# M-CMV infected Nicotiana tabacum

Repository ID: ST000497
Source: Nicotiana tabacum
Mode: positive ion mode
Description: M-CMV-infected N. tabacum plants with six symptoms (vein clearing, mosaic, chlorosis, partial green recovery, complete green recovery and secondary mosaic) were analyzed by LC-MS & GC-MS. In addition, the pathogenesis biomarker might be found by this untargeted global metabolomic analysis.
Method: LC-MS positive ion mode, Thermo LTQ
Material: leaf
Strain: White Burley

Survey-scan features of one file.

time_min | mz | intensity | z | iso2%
2.51 | 440.9 | 1.2e4 | - | -
2.51 | 346.2 | 1.1e4 | - | -
2.52 | 159.1 | 2.6e4 | - | -
2.52 | 389.5 | 2.4e4 | - | -
2.52 | 426.1 | 1.7e4 | - | -
2.52 | 275.9 | 4.4e4 | 1 | -
2.52 | 392.1 | 3.8e4 | 1 | -
2.52 | 146.0 | 3.3e4 | - | -
2.52 | 201.0 | 2.3e4 | - | -
2.52 | 249.1 | 1.4e4 | - | -
2.52 | 850.8 | 1.1e4 | 1 | -
2.53 | 218.2 | 2.7e4 | - | -
2.53 | 285.2 | 2.3e4 | - | -
2.53 | 226.2 | 1.4e4 | - | -
2.53 | 235.1 | 1.2e4 | - | -
2.53 | 299.5 | 1.2e4 | - | -
2.53 | 514.4 | 1.2e4 | - | -
2.53 | 283.3 | 1.2e4 | - | -
2.54 | 193.2 | 2.0e4 | - | -
2.54 | 254.3 | 1.9e4 | - | -
2.54 | 356.1 | 1.3e4 | - | -
2.54 | 500.7 | 1.2e4 | - | -
2.54 | 413.2 | 3.5e4 | 1 | -
2.54 | 303.4 | 1.7e4 | - | -
2.54 | 314.3 | 1.1e4 | - | -
2.54 | 505.4 | 1.0e4 | - | -
2.55 | 433.4 | 1.6e4 | - | -
2.56 | 323.2 | 3.4e4 | - | -
2.57 | 232.2 | 2.5e4 | - | -
2.57 | 637.7 | 1.2e4 | - | -
2.57 | 92.1 | 1.1e4 | - | -
2.58 | 725.4 | 1.9e4 | 1 | -
2.59 | 222.2 | 1.2e4 | - | -
2.60 | 381.3 | 1.4e4 | - | -
2.60 | 224.1 | 1.3e4 | - | -
2.60 | 484.0 | 2.1e4 | - | -
2.60 | 234.2 | 2.0e4 | - | -
2.60 | 370.0 | 1.6e4 | - | -
2.60 | 441.1 | 1.3e4 | - | -
2.60 | 253.3 | 1.2e4 | - | -
2.61 | 252.1 | 1.8e4 | - | -
2.61 | 355.2 | 1.6e4 | - | -
2.61 | 257.1 | 1.5e4 | - | -
2.61 | 220.1 | 1.5e4 | - | -
2.61 | 365.3 | 1.4e4 | - | -
2.61 | 162.1 | 1.2e4 | - | -
2.61 | 265.2 | 1.1e4 | - | -
2.61 | 516.7 | 1.1e4 | - | -
2.61 | 322.4 | 1.1e4 | - | -
2.62 | 179.1 | 3.5e4 | - | -
2.62 | 221.1 | 2.9e4 | - | -
2.62 | 219.1 | 2.7e4 | - | -
2.62 | 227.2 | 2.2e4 | - | -
2.62 | 363.3 | 2.1e4 | - | -
2.62 | 251.1 | 1.7e4 | - | -
2.62 | 373.4 | 1.4e4 | - | -
2.62 | 516.5 | 1.4e4 | - | -
2.62 | 228.2 | 1.3e4 | - | -
2.62 | 535.5 | 1.3e4 | - | -
2.62 | 239.2 | 1.1e4 | - | -
2.62 | 195.2 | 4.1e4 | - | -
2.62 | 794.8 | 3.7e4 | - | -
2.62 | 225.1 | 3.2e4 | - | -
2.62 | 461.4 | 3.1e4 | 1 | -
2.62 | 237.2 | 1.8e4 | - | -
2.62 | 143.1 | 1.8e4 | - | -
2.62 | 311.2 | 1.2e4 | - | -
2.62 | 348.2 | 1.2e4 | - | -
2.62 | 261.2 | 1.0e4 | - | -
2.63 | 450.2 | 3.5e4 | 1 | -
2.63 | 361.1 | 1.7e4 | - | -
2.64 | 300.0 | 3.9e4 | - | -
2.64 | 426.1 | 2.1e4 | - | -
2.64 | 401.3 | 1.3e4 | 1 | -
2.64 | 436.1 | 1.2e4 | - | -
2.64 | 387.3 | 1.1e4 | - | -
2.64 | 364.2 | 1.1e4 | - | -
2.64 | 436.8 | 1.0e4 | - | -
2.65 | 434.0 | 3.4e4 | - | -
2.65 | 389.3 | 2.2e4 | - | -
2.65 | 305.2 | 2.1e4 | - | -
2.65 | 259.2 | 1.8e4 | - | -
2.65 | 299.2 | 1.7e4 | - | -
2.65 | 289.3 | 1.7e4 | - | -
2.65 | 468.6 | 1.6e4 | - | -
2.65 | 303.0 | 1.5e4 | - | -
2.65 | 428.2 | 1.5e4 | - | -
2.65 | 357.4 | 1.4e4 | - | -
2.65 | 425.3 | 1.4e4 | - | -
2.65 | 344.2 | 1.3e4 | - | -
2.65 | 412.4 | 1.2e4 | - | -
2.65 | 328.1 | 1.1e4 | - | -
2.65 | 275.3 | 1.0e4 | - | -
2.65 | 376.2 | 5.8e4 | 1 | -
2.65 | 434.2 | 3.5e4 | - | -
2.65 | 353.1 | 3.3e4 | - | -
2.65 | 575.3 | 2.6e4 | 1 | -
2.65 | 406.1 | 1.9e4 | - | -
2.65 | 407.2 | 1.7e4 | - | -
2.65 | 438.6 | 1.4e4 | - | -
